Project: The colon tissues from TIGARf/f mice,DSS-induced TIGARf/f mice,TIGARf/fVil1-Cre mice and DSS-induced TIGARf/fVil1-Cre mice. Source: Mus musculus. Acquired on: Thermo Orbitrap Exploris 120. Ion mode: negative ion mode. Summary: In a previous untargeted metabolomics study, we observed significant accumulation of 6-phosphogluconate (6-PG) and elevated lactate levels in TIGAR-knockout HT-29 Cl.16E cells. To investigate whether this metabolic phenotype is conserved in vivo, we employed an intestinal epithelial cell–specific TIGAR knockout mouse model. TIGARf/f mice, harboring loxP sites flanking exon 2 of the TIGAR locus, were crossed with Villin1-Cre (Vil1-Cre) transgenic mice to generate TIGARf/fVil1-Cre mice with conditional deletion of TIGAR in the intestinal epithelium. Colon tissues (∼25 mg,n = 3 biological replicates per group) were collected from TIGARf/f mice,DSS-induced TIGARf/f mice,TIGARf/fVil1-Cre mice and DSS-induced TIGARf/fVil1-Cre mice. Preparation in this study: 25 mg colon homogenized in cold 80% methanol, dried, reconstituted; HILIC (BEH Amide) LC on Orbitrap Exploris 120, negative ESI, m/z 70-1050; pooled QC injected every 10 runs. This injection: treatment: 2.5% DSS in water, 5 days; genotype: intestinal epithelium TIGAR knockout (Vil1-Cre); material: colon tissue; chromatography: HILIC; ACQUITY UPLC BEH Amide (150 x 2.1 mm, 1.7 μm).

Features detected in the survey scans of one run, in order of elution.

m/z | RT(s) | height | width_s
347.259 | 76 | 8.4e5 | 2
387.026 | 76 | 3.3e5 | 8
547.364 | 76 | 1.8e5 | 2
429.262 | 76 | 1.6e5 | 1
305.212 | 76 | 5.6e5 | 2
345.204 | 76 | 5.3e5 | 2
405.226 | 76 | 3.4e5 | 1
279.158 | 76 | 2.3e5 | 2
315.254 | 76 | 5.5e5 | 2
211.170 | 76 | 5.4e5 | 2
351.215 | 76 | 3.3e5 | 2
396.267 | 76 | 3.0e5 | 1
397.257 | 76 | 2.1e5 | 2
279.197 | 76 | 1.2e6 | 1
160.041 | 76 | 7.6e5 | 3
267.158 | 76 | 6.1e5 | 2
533.385 | 76 | 3.2e5 | 2
207.012 | 76 | 2.9e5 | 2
299.163 | 77 | 1.1e6 | 1
151.985 | 77 | 9.1e5 | 2
171.056 | 77 | 3.7e5 | 2
180.030 | 77 | 3.0e5 | 2
523.190 | 77 | 1.8e5 | 1
463.169 | 77 | 1.8e5 | 1
180.991 | 77 | 1.6e5 | 1
381.165 | 77 | 1.2e6 | 1
225.111 | 77 | 6.2e5 | 2
362.158 | 77 | 5.3e5 | 1
315.137 | 77 | 4.8e5 | 1
397.139 | 77 | 3.6e5 | 1
227.094 | 77 | 2.7e5 | 5
577.351 | 77 | 2.3e5 | 1
495.381 | 77 | 3.8e5 | 14
223.170 | 78 | 7.6e5 | 2
217.062 | 78 | 1.9e5 | 2
323.259 | 78 | 5.1e5 | 2
231.944 | 78 | 3.6e5 | 9
247.892 | 78 | 2.3e5 | 10
325.217 | 78 | 2.1e5 | 2
305.173 | 78 | 2.0e5 | 1
362.172 | 78 | 2.0e5 | 1
210.950 | 78 | 2.0e5 | 9
313.275 | 78 | 1.9e5 | 4
255.197 | 78 | 1.7e5 | 2
225.927 | 78 | 2.8e5 | 9
301.217 | 78 | 2.2e5 | 2
217.878 | 78 | 1.9e5 | 11
178.051 | 78 | 1.6e5 | 8
253.217 | 78 | 1.2e6 | 2
253.051 | 78 | 7.7e5 | 2
335.221 | 78 | 2.5e5 | 2
167.020 | 78 | 2.0e5 | 2
144.045 | 78 | 1.6e5 | 4
245.895 | 79 | 1.5e6 | 11
321.244 | 79 | 1.0e6 | 3
219.077 | 79 | 5.7e5 | 2
244.897 | 79 | 4.8e5 | 10
381.262 | 79 | 3.4e5 | 3
335.146 | 79 | 2.7e5 | 2
171.885 | 79 | 2.5e5 | 10
417.148 | 79 | 2.0e5 | 1
403.247 | 79 | 1.7e5 | 3
435.359 | 79 | 1.6e5 | 12
472.346 | 79 | 7.7e5 | 1
345.243 | 79 | 4.6e5 | 2
198.904 | 79 | 3.7e5 | 10
167.046 | 79 | 2.3e5 | 1
159.056 | 79 | 9.6e5 | 2
189.067 | 79 | 7.9e5 | 2
275.202 | 79 | 2.9e5 | 1
151.051 | 79 | 2.4e5 | 2
224.166 | 79 | 1.7e5 | 1
148.007 | 79 | 1.6e5 | 1
287.223 | 80 | 8.2e5 | 2
446.331 | 80 | 5.5e5 | 1
307.228 | 80 | 4.9e5 | 2
369.225 | 80 | 4.7e5 | 2
96.167 | 80 | 4.1e5 | 1
299.006 | 80 | 2.5e5 | 9
458.331 | 80 | 1.8e5 | 1
309.206 | 80 | 1.7e5 | 2
218.876 | 80 | 1.6e5 | 11
343.227 | 80 | 9.8e5 | 3
401.231 | 80 | 7.6e5 | 2
172.040 | 80 | 7.1e5 | 5
377.230 | 80 | 5.4e5 | 2
470.325 | 80 | 4.5e5 | 5
733.482 | 80 | 4.1e5 | 1
436.253 | 80 | 2.6e5 | 1
735.496 | 80 | 2.6e5 | 2
404.205 | 80 | 1.6e5 | 2
444.315 | 80 | 1.1e6 | 2
196.025 | 80 | 9.3e5 | 1
466.299 | 80 | 4.0e5 | 1
950.471 | 80 | 3.8e5 | 3
241.181 | 80 | 3.3e5 | 6
343.033 | 80 | 1.7e5 | 1
121.030 | 80 | 1.3e6 | 4
183.139 | 80 | 7.7e5 | 2
495.278 | 80 | 4.5e5 | 1
